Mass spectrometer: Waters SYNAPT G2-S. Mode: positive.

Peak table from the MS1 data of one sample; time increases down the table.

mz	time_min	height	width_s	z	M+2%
209.1265	2.52	1.9e2	4	-	-
293.8420	2.52	1.9e2	5	-	-
154.9664	2.52	1.0e2	4	-	-
208.9422	2.52	3.3e2	3	-	-
348.1996	2.52	1.5e2	3	-	-
113.9397	2.52	7.5e1	3	-	-
268.9089	2.53	3.3e2	2	-	-
369.3213	2.53	3.2e2	4	1	-
100.9560	2.53	2.2e2	1	-	-
145.9275	2.53	1.9e2	2	-	-
195.9281	2.53	1.6e2	4	-	-
370.8120	2.53	1.5e2	7	-	-
250.8704	2.53	1.3e2	3	-	-
202.8936	2.53	1.2e2	5	-	-
293.8514	2.53	9.3e1	4	-	-
219.0570	2.53	8.8e1	5	-	-
223.9064	2.53	2.7e2	3	-	-
166.9573	2.53	2.7e2	1	-	-
175.0434	2.53	1.4e2	2	-	-
307.8591	2.53	1.2e2	6	-	-
201.9557	2.54	4.8e2	2	-	-
241.8823	2.54	4.2e2	2	-	-
149.9070	2.54	2.2e2	2	-	-
138.9507	2.54	1.2e2	3	-	-
236.8442	2.54	1.2e2	3	-	-
337.8332	2.54	8.9e1	2	-	-
138.9147	2.54	7.5e1	4	-	-
258.8852	2.54	2.0e2	10	-	-
177.9562	2.54	1.7e2	10	-	-
114.9695	2.54	8.4e1	4	-	-
150.9143	2.55	1.1e2	3	-	-
196.9089	2.55	8.3e1	5	-	-
270.8937	2.56	3.0e2	4	-	-
236.9376	2.56	2.0e2	3	-	-
181.9864	2.56	1.3e2	10	-	-
71.9291	2.56	1.1e2	3	-	-
325.0868	2.57	2.4e2	2	-	-
246.8601	2.57	1.6e2	7	-	-
220.8747	2.57	1.4e2	5	-	-
241.2244	2.57	5.0e2	3	-	-
170.1522	2.57	3.4e2	3	-	-
203.2218	2.57	3.3e2	3	-	-
166.9575	2.57	2.2e2	5	-	-
236.9340	2.57	1.3e2	5	-	-
173.8680	2.57	1.1e2	3	-	-
141.1319	2.58	5.7e2	3	-	-
84.0803	2.58	2.8e2	3	-	-
138.9631	2.58	1.7e2	10	-	-
131.9297	2.58	1.0e2	3	-	-
87.9435	2.58	7.6e1	8	-	-
318.0752	2.59	4.2e2	3	-	-
129.1379	2.59	3.1e2	2	-	-
112.1119	2.59	2.4e2	3	-	-
101.9640	2.59	1.1e2	6	-	-
249.8789	2.59	1.1e2	2	-	-
234.8951	2.59	9.8e1	6	-	-
110.9592	2.59	6.5e1	5	-	-
141.6343	2.60	2.6e2	2	-	-
98.9834	2.60	1.9e2	10	-	-
201.9535	2.61	5.3e2	2	-	-
195.9280	2.61	1.9e2	4	-	-
301.0735	2.61	1.8e2	9	-	-
258.8908	2.61	1.0e2	4	-	-
172.8591	2.61	9.5e1	5	-	-
196.9124	2.62	1.4e2	7	-	-
156.8890	2.62	1.3e2	5	-	-
247.8809	2.62	1.2e2	9	-	-
185.8916	2.62	1.0e2	11	-	-
322.8698	2.63	2.5e2	3	-	-
149.0223	2.63	2.5e2	6	-	-
171.1482	2.63	2.0e2	8	-	-
382.8401	2.63	1.5e2	5	-	-
140.9579	2.63	1.4e2	10	-	-
139.9887	2.64	2.0e2	9	-	-
331.8248	2.64	1.8e2	4	-	-
152.9030	2.64	1.5e2	9	-	-
97.0280	2.64	1.3e2	6	-	-
443.0913	2.65	7.8e2	3	1	-
187.1253	2.65	1.2e2	8	-	-
173.9606	2.65	8.4e1	5	-	-
222.0442	2.66	4.6e2	3	-	-
541.0475	2.66	3.4e2	4	-	-
145.9289	2.66	2.7e2	4	-	-
287.1084	2.66	1.8e2	4	-	-
137.9631	2.66	1.6e2	13	-	-
199.1788	2.66	1.4e2	9	-	-
280.0933	2.67	4.6e2	7	-	-
118.0849	2.67	2.8e2	10	-	-
124.9550	2.67	1.1e2	13	-	-
216.8881	2.67	8.6e1	4	-	-
183.9301	2.67	5.5e1	6	-	-
175.9178	2.68	2.4e2	11	-	-
210.9315	2.68	2.4e2	3	-	-
130.0644	2.68	1.8e2	4	-	-
161.9712	2.68	1.3e2	7	-	-
177.9471	2.69	5.6e2	11	-	-
268.9078	2.69	3.5e2	4	-	-
325.0865	2.69	2.7e2	3	-	-
334.1850	2.69	1.9e2	2	-	-
100.9310	2.69	1.2e2	4	-	-
262.8549	2.69	9.4e1	3	-	-
323.0708	2.69	4.5e2	4	-	-
355.0071	2.69	2.4e2	2	-	-
323.2140	2.69	2.3e2	3	-	-
351.0997	2.69	1.0e2	2	-	-
335.1288	2.70	7.1e2	3	-	-
322.2093	2.70	5.3e2	2	-	-
84.0803	2.70	2.4e2	2	-	-
437.0022	2.70	2.3e2	3	-	-
94.9651	2.70	1.8e2	4	-	-
382.8360	2.70	1.6e2	3	-	-
197.9112	2.70	1.4e2	5	-	-
354.0049	2.71	3.3e2	3	-	-
252.0557	2.71	2.8e2	4	-	-
236.9363	2.71	1.9e2	6	-	-
385.0419	2.71	1.7e2	2	-	-
437.1600	2.71	4.9e2	2	-	-
201.9541	2.71	4.4e2	10	-	-
239.1739	2.71	3.4e2	2	-	-
359.0294	2.71	2.8e2	2	-	-
353.9996	2.71	2.1e2	4	-	-
104.0079	2.71	2.0e2	8	-	-
170.0951	2.71	6.0e1	5	-	-
487.1380	2.72	3.4e2	2	-	-
538.1232	2.73	2.9e2	3	-	-
328.8238	2.73	1.3e2	16	-	-
95.9733	2.73	1.2e2	7	-	-
112.1111	2.73	1.0e2	7	-	-
362.2138	2.74	4.3e2	3	-	-
111.9675	2.74	1.8e2	6	-	-
153.9102	2.74	1.6e2	14	-	-
232.0944	2.75	8.4e2	5	-	-
135.0433	2.75	5.8e2	3	-	-
145.0278	2.75	3.7e2	3	-	-
72.0805	2.75	3.6e2	5	-	-
197.8999	2.75	2.7e2	11	-	-
117.0321	2.75	1.4e2	6	-	-
195.9197	2.75	1.2e2	7	-	-
173.0772	2.77	4.4e2	16	-	-
194.1166	2.77	4.3e2	15	-	-
191.9388	2.77	2.6e2	18	-	-
234.8602	2.77	1.6e2	17	-	-
227.0634	2.77	1.5e2	6	-	-
151.9213	2.81	3.4e2	6	-	-
140.9612	2.81	1.5e2	14	-	-
270.8985	2.81	1.3e2	5	-	-
100.9319	2.81	1.2e2	19	-	-
275.8864	2.82	3.0e2	9	-	-
307.0891	2.82	2.4e2	6	-	-
279.8609	2.82	2.0e2	13	-	-
177.9550	2.83	2.4e2	5	-	-
353.0465	2.83	1.2e2	11	-	-
407.1501	2.83	2.5e2	2	-	-
184.8818	2.83	2.4e2	7	-	-
196.9119	2.83	1.9e2	8	-	-
236.8450	2.83	1.1e2	10	-	-
157.0756	2.83	8.5e1	9	-	-
84.0804	2.83	6.2e1	5	-	-
372.3394	2.84	3.7e2	9	-	-
158.9598	2.84	3.4e2	8	-	-
217.8565	2.84	2.8e2	5	-	-
261.0864	2.84	2.5e2	9	-	-
97.0283	2.84	1.6e2	18	-	-
110.9607	2.84	1.4e2	7	-	-
112.9659	2.84	1.3e2	14	-	-
247.8919	2.84	9.8e1	3	-	-
195.9300	2.84	9.6e1	5	-	-
576.2051	2.84	8.0e1	3	-	-
362.2134	2.85	4.3e2	4	-	-
137.9862	2.85	3.5e2	13	-	-
268.9057	2.85	3.2e2	4	-	-
118.9200	2.85	1.9e2	9	-	-
199.1788	2.85	1.0e2	3	-	-
207.9831	2.85	7.1e1	6	-	-
305.1189	2.85	4.8e2	2	-	-
169.9050	2.85	4.0e2	5	-	-
130.0647	2.85	2.5e2	10	-	-
153.9102	2.85	1.4e2	3	-	-
473.1237	2.86	5.8e2	3	-	-
236.9356	2.86	3.2e2	5	-	-
201.8858	2.86	3.1e2	3	-	-
195.1199	2.86	1.5e2	9	-	-
213.8858	2.86	1.2e2	5	-	-
262.8595	2.86	1.1e2	5	-	-
289.0789	2.87	3.4e2	5	-	-
271.2353	2.87	1.5e2	5	-	-
98.9838	2.87	1.4e2	7	-	-
156.9649	2.87	1.2e2	5	-	-
114.9690	2.88	2.7e2	2	-	-
178.1210	2.88	2.6e2	5	-	-
289.0827	2.88	2.3e2	10	-	-
129.1371	2.88	1.9e2	12	-	-
172.8605	2.88	1.5e2	10	-	-
406.1433	2.88	1.4e2	5	-	-
234.8613	2.88	1.3e2	4	-	-
138.9646	2.89	2.6e2	2	-	-
217.8585	2.89	1.6e2	7	-	-
83.0493	2.89	1.6e2	5	-	-
154.1224	2.91	5.1e2	4	-	-
171.1478	2.91	3.7e2	3	-	-
